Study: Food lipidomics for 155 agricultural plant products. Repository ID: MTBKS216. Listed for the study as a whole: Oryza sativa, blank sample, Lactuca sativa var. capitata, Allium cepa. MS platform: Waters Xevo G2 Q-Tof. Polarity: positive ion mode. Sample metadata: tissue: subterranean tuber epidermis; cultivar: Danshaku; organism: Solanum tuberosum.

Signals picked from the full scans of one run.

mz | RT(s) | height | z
970.798 | 449 | 2.9e2 | -
167.035 | 449 | 2.8e2 | -
169.135 | 450 | 7.5e2 | -
395.366 | 450 | 4.8e2 | -
902.778 | 450 | 3.5e2 | 1
111.091 | 450 | 2.9e2 | -
712.493 | 450 | 2.5e2 | -
714.488 | 451 | 7.9e2 | -
996.824 | 451 | 3.8e2 | -
499.402 | 451 | 3.1e2 | -
740.685 | 451 | 2.5e2 | -
923.774 | 451 | 9.8e2 | -
758.558 | 451 | 5.5e2 | -
924.737 | 451 | 4.7e2 | -
155.115 | 452 | 5.2e2 | -
975.756 | 452 | 3.4e2 | -
986.836 | 452 | 2.7e2 | -
171.140 | 452 | 2.7e2 | -
958.798 | 452 | 5.4e2 | -
975.773 | 452 | 4.7e2 | -
950.756 | 452 | 4.6e2 | -
972.828 | 452 | 4.4e2 | -
158.154 | 452 | 3.2e2 | -
871.750 | 452 | 2.9e2 | -
170.124 | 452 | 7.7e2 | -
536.438 | 452 | 3.6e2 | -
575.502 | 452 | 3.2e2 | -
942.798 | 452 | 2.7e2 | -
169.132 | 453 | 7.0e2 | -
171.150 | 453 | 5.7e2 | -
958.832 | 453 | 4.8e2 | -
199.171 | 453 | 3.7e2 | -
970.836 | 453 | 3.3e2 | -
960.804 | 453 | 2.5e2 | -
179.072 | 453 | 2.5e2 | -
844.724 | 453 | 7.1e2 | -
690.524 | 453 | 4.0e2 | -
756.549 | 453 | 3.2e2 | -
691.512 | 453 | 2.5e2 | -
137.107 | 453 | 2.4e2 | -
882.772 | 453 | 6.4e2 | -
886.694 | 453 | 4.9e2 | -
397.387 | 453 | 3.9e2 | -
883.711 | 453 | 3.1e2 | -
930.762 | 453 | 2.9e2 | -
857.738 | 453 | 2.6e2 | -
896.766 | 453 | 6.8e2 | -
427.377 | 453 | 4.5e2 | -
125.108 | 453 | 3.2e2 | -
754.687 | 453 | 3.0e2 | -
397.374 | 454 | 4.7e2 | -
690.501 | 454 | 4.7e2 | -
603.501 | 454 | 4.5e2 | -
170.138 | 454 | 3.3e2 | -
885.732 | 454 | 7.8e2 | -
716.529 | 454 | 2.9e2 | -
913.761 | 454 | 2.9e2 | -
885.777 | 454 | 5.9e2 | -
882.748 | 454 | 5.8e2 | -
918.769 | 454 | 4.5e2 | -
780.554 | 454 | 2.8e2 | -
191.071 | 454 | 2.7e2 | -
188.958 | 454 | 7.9e2 | -
943.787 | 454 | 3.7e2 | -
786.600 | 454 | 3.6e2 | -
755.693 | 454 | 3.1e2 | -
715.514 | 454 | 3.0e2 | -
171.146 | 455 | 6.7e2 | -
392.288 | 455 | 5.4e2 | -
909.775 | 455 | 4.4e2 | -
871.737 | 455 | 3.3e2 | -
911.740 | 455 | 2.5e2 | -
190.960 | 455 | 9.0e2 | -
167.034 | 455 | 4.4e2 | -
207.164 | 455 | 3.5e2 | -
251.184 | 455 | 2.8e2 | -
911.777 | 455 | 5.5e2 | -
301.216 | 455 | 4.7e2 | -
139.126 | 455 | 4.3e2 | -
767.701 | 455 | 3.6e2 | -
894.765 | 455 | 2.6e2 | -
712.491 | 455 | 3.6e2 | -
780.539 | 455 | 3.1e2 | -
156.117 | 455 | 2.8e2 | -
690.503 | 456 | 6.9e2 | -
714.494 | 456 | 6.2e2 | -
171.154 | 456 | 5.3e2 | -
923.774 | 456 | 4.9e2 | -
871.714 | 456 | 4.8e2 | -
844.718 | 456 | 3.5e2 | -
896.789 | 456 | 3.3e2 | -
716.513 | 456 | 3.1e2 | -
766.687 | 456 | 4.9e2 | -
911.758 | 456 | 4.8e2 | -
155.120 | 456 | 4.7e2 | -
766.702 | 456 | 5.2e2 | -
782.556 | 456 | 2.9e2 | -
128.108 | 457 | 4.6e2 | -
139.120 | 457 | 3.5e2 | -
691.503 | 457 | 3.1e2 | -
893.731 | 457 | 3.1e2 | -
951.745 | 457 | 3.0e2 | -
933.728 | 457 | 9.4e2 | -
897.738 | 457 | 3.4e2 | -
188.960 | 457 | 7.9e2 | -
928.821 | 457 | 6.3e2 | -
190.959 | 457 | 5.6e2 | -
727.689 | 457 | 3.8e2 | -
142.122 | 457 | 3.6e2 | -
926.770 | 457 | 2.9e2 | -
918.825 | 457 | 2.8e2 | -
188.956 | 457 | 9.2e2 | -
149.933 | 457 | 7.4e2 | -
207.161 | 458 | 3.3e2 | -
892.763 | 458 | 3.2e2 | -
906.764 | 458 | 2.8e2 | -
125.109 | 458 | 2.6e2 | -
850.691 | 458 | 2.5e2 | -
726.703 | 458 | 9.3e2 | 1
793.688 | 458 | 7.3e2 | -
726.664 | 458 | 4.5e2 | -
758.573 | 458 | 3.0e2 | -
171.149 | 458 | 7.1e2 | -
754.690 | 458 | 5.9e2 | -
850.713 | 458 | 3.0e2 | -
199.164 | 458 | 2.4e2 | -
199.170 | 459 | 2.7e2 | -
957.800 | 460 | 5.1e2 | -
890.668 | 460 | 4.6e2 | -
209.080 | 460 | 2.9e2 | -
985.817 | 460 | 9.2e2 | 1
169.136 | 460 | 8.3e2 | -
1054.291 | 460 | 7.1e2 | -
999.854 | 460 | 4.8e2 | -
851.709 | 460 | 4.0e2 | -
912.795 | 461 | 7.1e2 | -
714.499 | 461 | 4.8e2 | -
969.792 | 462 | 5.1e2 | 1
395.367 | 462 | 4.4e2 | -
125.106 | 462 | 3.7e2 | -
712.493 | 462 | 3.0e2 | -
982.815 | 464 | 5.4e2 | 1
156.140 | 464 | 4.0e2 | -
780.700 | 464 | 3.9e2 | -
1055.323 | 464 | 3.8e2 | -
978.819 | 464 | 3.2e2 | -
983.648 | 464 | 2.7e2 | -
149.025 | 465 | 5.2e2 | -
884.768 | 465 | 4.5e2 | -
536.438 | 465 | 3.8e2 | -
945.799 | 465 | 3.1e2 | -
952.811 | 465 | 2.7e2 | -
951.770 | 466 | 8.8e2 | 1
996.331 | 466 | 5.7e2 | 2
714.506 | 466 | 5.4e2 | -
899.815 | 466 | 3.8e2 | -
861.687 | 466 | 3.0e2 | -
706.647 | 467 | 8.0e2 | -
994.335 | 467 | 7.3e2 | -
932.809 | 467 | 5.6e2 | -
858.729 | 467 | 3.7e2 | -
707.640 | 467 | 3.0e2 | -
147.934 | 468 | 6.0e2 | -
997.810 | 468 | 5.3e2 | -
715.520 | 468 | 4.9e2 | -
995.325 | 468 | 4.6e2 | -
925.760 | 468 | 3.2e2 | -
926.786 | 468 | 2.6e2 | -
171.151 | 469 | 7.2e2 | -
986.847 | 469 | 4.4e2 | -
706.673 | 469 | 4.1e2 | -
940.807 | 469 | 3.1e2 | -
960.788 | 469 | 2.5e2 | -
885.674 | 469 | 8.6e2 | 1
167.032 | 469 | 4.5e2 | -
884.733 | 470 | 8.2e2 | -
392.284 | 470 | 5.3e2 | -
887.793 | 470 | 3.1e2 | -
866.690 | 470 | 3.0e2 | -
847.756 | 470 | 2.9e2 | -
947.762 | 470 | 7.6e2 | -
885.780 | 470 | 6.8e2 | -
961.790 | 470 | 4.7e2 | -
167.038 | 470 | 3.7e2 | -
796.723 | 471 | 5.0e2 | -
925.800 | 471 | 4.5e2 | -
855.527 | 471 | 4.3e2 | -
952.753 | 471 | 4.9e2 | -
183.151 | 471 | 3.9e2 | -
962.819 | 471 | 3.4e2 | -
198.162 | 471 | 3.0e2 | -
767.662 | 472 | 6.5e2 | -
427.373 | 472 | 3.7e2 | -
848.758 | 472 | 3.3e2 | -
170.130 | 472 | 8.8e2 | -
920.780 | 472 | 3.7e2 | -
944.817 | 472 | 6.6e2 | -
948.760 | 472 | 5.5e2 | -
857.511 | 472 | 4.8e2 | -
806.716 | 472 | 4.1e2 | -
886.770 | 472 | 4.0e2 | -
171.153 | 472 | 3.8e2 | -
949.777 | 472 | 3.6e2 | -
714.492 | 472 | 3.2e2 | -
188.964 | 472 | 3.2e2 | -
142.123 | 472 | 3.1e2 | -
935.758 | 472 | 2.4e2 | -
909.773 | 472 | 7.4e2 | -
886.795 | 472 | 6.7e2 | -
899.770 | 472 | 3.5e2 | -
155.120 | 472 | 3.3e2 | -
984.876 | 472 | 2.5e2 | -
769.715 | 473 | 4.8e2 | -
695.460 | 473 | 3.8e2 | -
887.784 | 473 | 3.1e2 | -
690.522 | 473 | 2.9e2 | -
715.500 | 473 | 2.7e2 | -
810.739 | 473 | 2.6e2 | -
149.933 | 473 | 6.9e2 | -
147.933 | 473 | 6.9e2 | -
190.960 | 473 | 6.7e2 | -
948.780 | 473 | 5.9e2 | -
188.956 | 473 | 5.8e2 | -
766.680 | 473 | 8.8e2 | -
935.793 | 473 | 4.3e2 | -
708.665 | 473 | 2.8e2 | -
956.806 | 474 | 4.9e2 | -
947.782 | 474 | 3.7e2 | -
928.780 | 475 | 5.6e2 | -
806.735 | 475 | 5.0e2 | -
951.788 | 475 | 3.4e2 | -
972.835 | 475 | 3.3e2 | -
207.159 | 475 | 3.2e2 | -
1001.862 | 475 | 8.1e2 | -
690.504 | 475 | 5.5e2 | -
1002.837 | 475 | 4.1e2 | -
714.489 | 475 | 3.1e2 | -
796.744 | 475 | 2.8e2 | -
958.827 | 476 | 8.5e2 | -
957.821 | 476 | 8.0e2 | -
961.805 | 476 | 3.3e2 | -
895.762 | 476 | 2.5e2 | -
915.817 | 477 | 5.9e2 | -
1014.844 | 477 | 3.6e2 | -
695.444 | 477 | 3.2e2 | -
155.118 | 477 | 3.1e2 | -
926.814 | 478 | 9.5e2 | -
171.150 | 478 | 6.2e2 | -
1026.862 | 478 | 5.4e2 | -
984.813 | 478 | 5.3e2 | -
871.644 | 478 | 4.9e2 | -
954.819 | 478 | 4.1e2 | -
967.803 | 479 | 9.1e2 | -
941.811 | 479 | 8.9e2 | -
1000.873 | 479 | 6.7e2 | -
690.493 | 479 | 4.1e2 | -
139.124 | 479 | 3.6e2 | -
712.486 | 479 | 3.4e2 | 1
167.033 | 479 | 3.1e2 | -
188.961 | 479 | 3.0e2 | -
1012.847 | 480 | 9.7e2 | 1
832.734 | 480 | 7.0e2 | -
985.803 | 480 | 3.6e2 | -
918.709 | 480 | 3.3e2 | -
397.376 | 480 | 3.2e2 | -
795.748 | 481 | 3.1e2 | -
114.093 | 481 | 2.4e2 | -
917.683 | 481 | 6.3e2 | -
167.039 | 481 | 2.9e2 | -
836.764 | 482 | 3.3e2 | -
823.739 | 482 | 3.0e2 | -
279.170 | 482 | 2.5e2 | -
900.806 | 483 | 4.2e2 | -
923.794 | 483 | 5.0e2 | -
846.785 | 483 | 3.9e2 | -
755.732 | 483 | 2.7e2 | -
147.934 | 483 | 7.6e2 | -
219.175 | 483 | 4.2e2 | -
961.749 | 483 | 2.7e2 | -
1130.313 | 484 | 7.4e2 | -
902.732 | 484 | 4.8e2 | 1
923.776 | 485 | 7.5e2 | -
658.616 | 485 | 4.8e2 | 1
1129.309 | 485 | 4.2e2 | -
841.709 | 485 | 3.6e2 | -
821.733 | 485 | 6.9e2 | -
911.791 | 485 | 6.0e2 | -
964.831 | 485 | 3.6e2 | -
953.835 | 485 | 3.1e2 | -
918.689 | 485 | 2.5e2 | -
217.108 | 486 | 2.8e2 | -
820.744 | 487 | 7.7e2 | -
1071.376 | 487 | 5.0e2 | -
427.378 | 487 | 4.5e2 | -
822.724 | 487 | 3.8e2 | -
754.719 | 487 | 3.7e2 | -
848.761 | 487 | 3.1e2 | -
171.149 | 487 | 4.1e2 | -
862.780 | 487 | 4.0e2 | -
894.760 | 487 | 3.8e2 | -
691.507 | 487 | 3.6e2 | -
951.811 | 487 | 2.8e2 | -
169.134 | 488 | 9.6e2 | -
1069.338 | 488 | 6.2e2 | -
279.159 | 488 | 4.3e2 | -
139.125 | 488 | 4.2e2 | -
183.152 | 488 | 4.0e2 | -
683.660 | 488 | 3.6e2 | -
688.508 | 488 | 3.1e2 | -
782.729 | 488 | 9.6e2 | -
796.747 | 488 | 7.5e2 | -
714.499 | 488 | 5.2e2 | -
970.811 | 488 | 4.7e2 | -
128.106 | 488 | 4.4e2 | -
683.627 | 488 | 3.7e2 | -
301.216 | 488 | 3.1e2 | -
279.163 | 488 | 3.1e2 | -
797.728 | 488 | 2.7e2 | -
809.740 | 488 | 9.4e2 | -
1068.347 | 488 | 6.7e2 | 1
849.772 | 488 | 5.6e2 | -
754.731 | 488 | 5.4e2 | -
690.505 | 488 | 5.4e2 | -
850.789 | 488 | 5.2e2 | -
575.487 | 488 | 3.4e2 | -
155.122 | 488 | 2.8e2 | -
868.743 | 488 | 2.8e2 | -
156.138 | 488 | 2.4e2 | -
147.933 | 488 | 7.9e2 | -
190.961 | 488 | 7.2e2 | -
911.776 | 488 | 6.5e2 | -
887.763 | 488 | 4.0e2 | -
1071.332 | 488 | 3.9e2 | 1
926.804 | 489 | 1.0e3 | -
940.800 | 489 | 3.9e2 | -
886.763 | 489 | 3.9e2 | -
967.817 | 489 | 3.4e2 | -
137.109 | 489 | 3.2e2 | -
952.825 | 489 | 2.8e2 | -
338.337 | 489 | 2.8e2 | -
849.745 | 489 | 9.7e2 | -
887.803 | 489 | 5.6e2 | -
889.745 | 489 | 3.5e2 | -
870.758 | 489 | 3.1e2 | -
993.811 | 489 | 2.5e2 | -
888.786 | 490 | 9.4e2 | -
970.843 | 490 | 3.3e2 | -
813.693 | 490 | 2.6e2 | -
188.960 | 490 | 7.1e2 | -
958.838 | 490 | 8.4e2 | -
851.701 | 490 | 5.9e2 | -
912.778 | 490 | 5.0e2 | -
927.797 | 490 | 4.6e2 | -
794.722 | 490 | 4.2e2 | -
129.105 | 490 | 4.0e2 | -
190.957 | 491 | 4.7e2 | -
392.289 | 491 | 3.0e2 | -
992.781 | 491 | 6.6e2 | -
746.715 | 491 | 2.8e2 | -
125.109 | 491 | 2.7e2 | -
170.129 | 491 | 6.7e2 | -
959.851 | 491 | 5.7e2 | -
963.820 | 491 | 4.7e2 | -
128.109 | 491 | 4.4e2 | -
911.772 | 491 | 4.1e2 | -
167.035 | 491 | 3.7e2 | -
964.811 | 491 | 3.2e2 | -
971.834 | 491 | 3.2e2 | -
852.698 | 491 | 2.8e2 | -
975.772 | 492 | 9.3e2 | 1
946.821 | 492 | 6.2e2 | -
861.790 | 492 | 2.8e2 | -
1002.870 | 492 | 7.7e2 | -
974.829 | 492 | 3.0e2 | -
990.873 | 492 | 3.0e2 | -
391.280 | 493 | 8.9e2 | -
960.831 | 493 | 3.3e2 | -
945.800 | 493 | 3.0e2 | -
895.708 | 493 | 2.9e2 | -
943.802 | 493 | 1.0e3 | -
170.134 | 493 | 7.2e2 | -
893.694 | 493 | 6.9e2 | 1
902.773 | 493 | 6.5e2 | -
946.771 | 493 | 2.8e2 | -
928.801 | 494 | 8.2e2 | -
206.153 | 494 | 6.0e2 | -
930.811 | 494 | 4.6e2 | -
155.119 | 494 | 4.1e2 | -
849.781 | 494 | 4.0e2 | -
1003.894 | 494 | 2.9e2 | -
878.675 | 494 | 2.5e2 | -
875.800 | 494 | 9.4e2 | -
960.797 | 494 | 3.0e2 | -
975.752 | 495 | 5.1e2 | -
111.091 | 495 | 4.3e2 | -
714.500 | 495 | 4.3e2 | -
963.636 | 495 | 4.1e2 | -
943.840 | 495 | 4.1e2 | -
903.805 | 495 | 3.0e2 | -
209.085 | 495 | 2.8e2 | -
